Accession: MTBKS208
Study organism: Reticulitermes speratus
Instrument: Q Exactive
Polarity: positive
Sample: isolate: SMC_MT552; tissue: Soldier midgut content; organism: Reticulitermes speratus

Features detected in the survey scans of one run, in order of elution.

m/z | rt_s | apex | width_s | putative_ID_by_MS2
728.4638 | 1978 | 1.5e5 | 13 |
705.5911 | 1981 | 2.4e5 | 19 | C39H82N2O6P+
904.5924 | 1983 | 1.4e6 | 11 |
909.5475 | 1983 | 3.8e5 | 11 |
925.5202 | 1983 | 2.9e5 | 14 |
758.5702 | 1985 | 1.4e7 | 17 | PC 34:2, C42H80NO8P [M+H]+
560.4676 | 1985 | 1.1e6 | 11 |
581.3970 | 1985 | 8.0e5 | 13 |
542.4334 | 1985 | 6.2e5 | 11 |
780.5521 | 1985 | 5.8e5 | 20 | C42H80NNaO8P+
543.4394 | 1985 | 5.5e5 | 11 |
565.4230 | 1985 | 4.7e5 | 11 |
796.5263 | 1985 | 4.4e5 | 17 |
668.6195 | 1985 | 1.4e5 | 13 | C41H82NO5+
768.5909 | 1987 | 1.7e5 | 13 |
702.5885 | 1987 | 1.6e5 | 11 |
880.5922 | 1991 | 2.3e6 | 11 | C45H87NO13P+
746.5704 | 1991 | 1.8e6 | 21 |
885.5473 | 1991 | 6.8e5 | 11 | C45H83O13P [M+Na]+
901.5200 | 1991 | 5.1e5 | 13 |
863.5656 | 1991 | 2.6e5 | 13 |
603.5350 | 1991 | 2.3e5 | 11 |
808.5858 | 1994 | 3.9e6 | 17 |
830.5680 | 1996 | 2.0e5 | 15 |
846.5430 | 1996 | 1.6e5 | 22 |
836.6012 | 2000 | 3.0e5 | 13 |
784.5862 | 2004 | 6.6e7 | 13 |
806.5675 | 2004 | 3.4e6 | 13 |
822.5418 | 2004 | 3.4e6 | 11 |
874.5565 | 2004 | 3.2e5 | 13 |
943.5595 | 2004 | 2.8e5 | 13 |
906.4964 | 2004 | 2.0e5 | 15 |
891.5438 | 2004 | 1.9e5 | 13 |
922.4699 | 2004 | 1.6e5 | 15 |
807.0686 | 2004 | 1.4e5 | 11 |
547.4002 | 2004 | 1.4e5 | 9 |
868.5376 | 2007 | 3.4e5 | 15 |
784.5260 | 2007 | 3.3e5 | 17 |
659.5494 | 2007 | 3.2e5 | 19 |
795.5768 | 2007 | 2.8e5 | 11 |
814.5544 | 2007 | 2.5e5 | 9 |
890.5294 | 2007 | 2.4e5 | 13 |
411.7698 | 2007 | 2.3e5 | 15 |
886.5108 | 2007 | 2.2e5 | 11 |
884.5108 | 2007 | 1.9e5 | 11 |
803.5589 | 2007 | 1.7e5 | 11 |
740.5227 | 2009 | 4.5e5 | 13 |
583.4126 | 2013 | 4.6e5 | 13 |
562.4834 | 2013 | 4.1e5 | 10 |
545.4558 | 2013 | 3.7e5 | 10 |
592.5068 | 2013 | 3.5e5 | 19 |
544.4491 | 2013 | 2.8e5 | 11 |
812.5450 | 2013 | 2.1e5 | 39 |
567.4388 | 2013 | 1.9e5 | 13 |
705.5550 | 2013 | 1.5e5 | 17 |
788.5450 | 2017 | 4.9e5 | 56 | PS 36:2, C42H78NO10P [M+H]+
716.5233 | 2020 | 2.9e6 | 13 | C39H75NO8P+
738.5051 | 2020 | 5.9e5 | 13 | C39H74NO8P [M+Na]+
754.4787 | 2020 | 3.7e5 | 13 |
554.5147 | 2022 | 1.4e5 | 11 |
729.5914 | 2024 | 1.5e6 | 26 | SM 36:2;O2, C41H81N2O6P [M+H]+
704.5232 | 2024 | 3.7e5 | 20 |
751.5729 | 2024 | 1.8e5 | 26 | C41H81N2O6P [M+Na]+
766.5390 | 2026 | 2.0e6 | 11 | PE 38:5, C43H76NO8P [M+H]+
689.5596 | 2026 | 2.9e5 | 22 |
804.4949 | 2026 | 2.6e5 | 13 | C43H76KNO8P+
788.5181 | 2026 | 2.4e5 | 9 |
620.5015 | 2028 | 1.4e5 | 20 |
794.5643 | 2030 | 1.6e5 | 22 |
742.5392 | 2037 | 3.0e7 | 11 | PE 36:3, C41H76NO8P [M+H]+
764.5207 | 2037 | 4.9e6 | 11 | C41H76NO8P [M+Na]+
780.4945 | 2037 | 3.8e6 | 11 |
772.5858 | 2037 | 3.2e6 | 20 | C43H83NO8P+
802.4767 | 2037 | 7.2e5 | 13 |
786.5021 | 2037 | 5.6e5 | 13 |
836.6020 | 2037 | 2.9e5 | 11 |
601.5200 | 2037 | 2.9e5 | 11 |
842.4637 | 2037 | 2.8e5 | 11 |
457.1583 | 2037 | 2.8e5 | 456 |
848.4733 | 2037 | 2.4e5 | 11 |
798.4577 | 2037 | 2.3e5 | 11 |
756.5541 | 2037 | 2.3e5 | 13 |
818.4510 | 2037 | 2.0e5 | 13 |
864.4473 | 2037 | 1.9e5 | 16 |
841.4599 | 2037 | 1.9e5 | 11 |
761.5112 | 2037 | 1.5e5 | 8 |
826.4922 | 2040 | 4.5e5 | 13 |
1484.0707 | 2040 | 2.2e5 | 8 |
742.4703 | 2040 | 1.7e5 | 8 |
403.2035 | 2040 | 1.4e5 | 94 |
574.4602 | 2040 | 1.3e5 | 11 |
518.4935 | 2042 | 2.9e5 | 13 | C34H65NO3 [M+H-H2O]+
735.5737 | 2042 | 2.0e5 | 15 |
906.6082 | 2042 | 1.9e5 | 11 | PI 38:3, C47H85O13P [M+NH4]+
796.5861 | 2046 | 1.9e5 | 15 | C45H83NO8P+
1194.8201 | 2048 | 7.5e5 | 11 |
704.5231 | 2048 | 2.5e5 | 15 |
1215.7495 | 2048 | 1.6e5 | 11 |
671.5492 | 2054 | 2.5e5 | 32 |
810.6014 | 2060 | 8.0e5 | 16 | PC 38:4, C46H84NO8P [M+H]+
866.6128 | 2060 | 3.1e5 | 12 |
849.5869 | 2060 | 2.1e5 | 12 |
871.5685 | 2060 | 1.6e5 | 12 |
610.1846 | 2063 | 5.9e6 | 12 |
734.5702 | 2065 | 1.3e6 | 14 |
794.5552 | 2065 | 1.6e5 | 10 |
766.5387 | 2065 | 1.6e5 | 12 |
730.5389 | 2067 | 9.3e5 | 14 | C40H77NO8P+
752.5205 | 2067 | 2.0e5 | 12 |
744.5922 | 2071 | 1.5e5 | 19 |
484.4516 | 2071 | 1.5e5 | 10 | C33H58NO+
794.6062 | 2073 | 2.9e5 | 15 | C46H84NO7P [M+H]+
573.9006 | 2075 | 9.0e5 | 11 |
379.0137 | 2075 | 3.6e5 | 14 |
754.5389 | 2075 | 1.4e5 | 13 |
731.6070 | 2077 | 2.3e6 | 17 | SM 36:1;O2, C41H83N2O6P [M+H]+
753.5893 | 2077 | 2.6e5 | 15 |
769.5602 | 2077 | 1.7e5 | 30 |
882.6078 | 2079 | 6.3e5 | 10 |
887.5626 | 2079 | 1.6e5 | 10 |
928.4982 | 2079 | 1.4e5 | 10 |
760.5861 | 2081 | 5.7e7 | 15 | PC 34:1, C42H82NO8P [M+H]+
782.5675 | 2081 | 3.0e6 | 15 | C42H82NNaO8P+
798.5416 | 2081 | 2.9e6 | 15 |
844.5382 | 2081 | 3.0e5 | 17 |
771.5744 | 2081 | 3.0e5 | 10 |
850.5559 | 2081 | 2.9e5 | 17 |
866.5297 | 2081 | 2.6e5 | 13 |
790.5548 | 2081 | 2.2e5 | 9 |
860.5110 | 2081 | 2.1e5 | 10 |
882.4943 | 2081 | 2.0e5 | 15 |
399.7696 | 2081 | 1.8e5 | 15 |
779.5590 | 2081 | 1.4e5 | 10 |
783.0694 | 2081 | 1.4e5 | 10 |
770.6060 | 2083 | 6.3e5 | 17 |
919.5608 | 2083 | 2.6e5 | 13 |
760.6442 | 2083 | 2.1e5 | 11 |
898.4668 | 2083 | 1.6e5 | 13 |
743.6078 | 2085 | 2.3e5 | 21 | SM 37:2;O2, C42H83N2O6P [M+H]+
730.5390 | 2087 | 8.3e5 | 10 | C40H77NO8P+
768.5533 | 2090 | 2.2e5 | 17 |
750.5445 | 2092 | 6.1e5 | 11 | C43H77NO7P+
605.3159 | 2094 | 1.8e5 | 10 |
740.5217 | 2094 | 1.5e5 | 9 |
576.4759 | 2096 | 4.0e5 | 11 |
520.5089 | 2096 | 2.4e5 | 11 |
785.0888 | 2096 | 2.3e5 | 8 |
803.5634 | 2096 | 1.5e5 | 15 |
786.6020 | 2098 | 1.5e8 | 11 | PC 36:2, C44H84NO8P [M+H]+
824.5573 | 2098 | 9.1e6 | 11 | C44H84KNO8P+
808.5830 | 2098 | 7.8e6 | 11 |
809.0842 | 2098 | 9.0e5 | 9 |
538.5197 | 2098 | 8.0e5 | 11 |
870.5549 | 2098 | 5.8e5 | 14 |
816.5712 | 2098 | 5.4e5 | 11 |
876.5727 | 2098 | 5.4e5 | 14 |
489.3146 | 2098 | 4.8e5 | 24 |
888.5251 | 2098 | 4.4e5 | 11 |
908.5123 | 2098 | 4.2e5 | 11 |
886.5278 | 2098 | 4.0e5 | 18 |
445.2883 | 2098 | 3.6e5 | 72 |
924.4836 | 2098 | 3.5e5 | 11 |
909.5344 | 2098 | 3.1e5 | 11 |
814.5628 | 2098 | 2.9e5 | 11 |
560.5017 | 2098 | 2.9e5 | 13 |
674.5673 | 2098 | 2.8e5 | 24 |
839.5693 | 2098 | 2.4e5 | 9 |
954.5156 | 2098 | 2.2e5 | 14 |
847.5534 | 2098 | 2.2e5 | 9 |
885.5258 | 2098 | 2.1e5 | 14 |
786.3728 | 2098 | 1.9e5 | 14 |
814.0610 | 2098 | 1.6e5 | 15 |
882.5158 | 2098 | 1.5e5 | 14 |
969.4848 | 2098 | 1.5e5 | 9 |
796.0776 | 2098 | 1.4e5 | 11 |
797.5919 | 2100 | 1.2e6 | 11 |
467.3014 | 2100 | 6.4e5 | 55 |
892.5463 | 2100 | 6.2e5 | 11 |
945.5764 | 2100 | 5.4e5 | 11 |
805.5763 | 2100 | 5.3e5 | 11 |
786.6630 | 2100 | 5.1e5 | 14 |
412.7774 | 2100 | 4.3e5 | 11 |
884.5155 | 2100 | 2.0e5 | 11 |
843.0856 | 2100 | 2.0e5 | 11 |
906.5578 | 2100 | 1.8e5 | 14 |
746.5681 | 2100 | 1.7e5 | 14 |
938.5416 | 2100 | 1.5e5 | 14 |
881.5503 | 2100 | 1.3e5 | 11 |
532.4729 | 2103 | 3.7e6 | 11 |
634.5181 | 2103 | 2.4e5 | 11 |
695.5459 | 2103 | 1.5e5 | 28 |
553.4021 | 2105 | 3.4e6 | 11 |
515.4457 | 2105 | 1.6e6 | 11 |
537.4281 | 2105 | 1.5e6 | 11 |
514.4384 | 2105 | 9.6e5 | 10 |
748.5852 | 2105 | 6.8e5 | 22 | PC 33:0, C41H82NO8P [M+H]+
726.5444 | 2107 | 6.6e5 | 12 | C41H77NO7P+
673.5652 | 2107 | 6.0e5 | 26 |
752.5594 | 2107 | 5.4e5 | 12 |
810.6010 | 2110 | 2.6e6 | 13 |
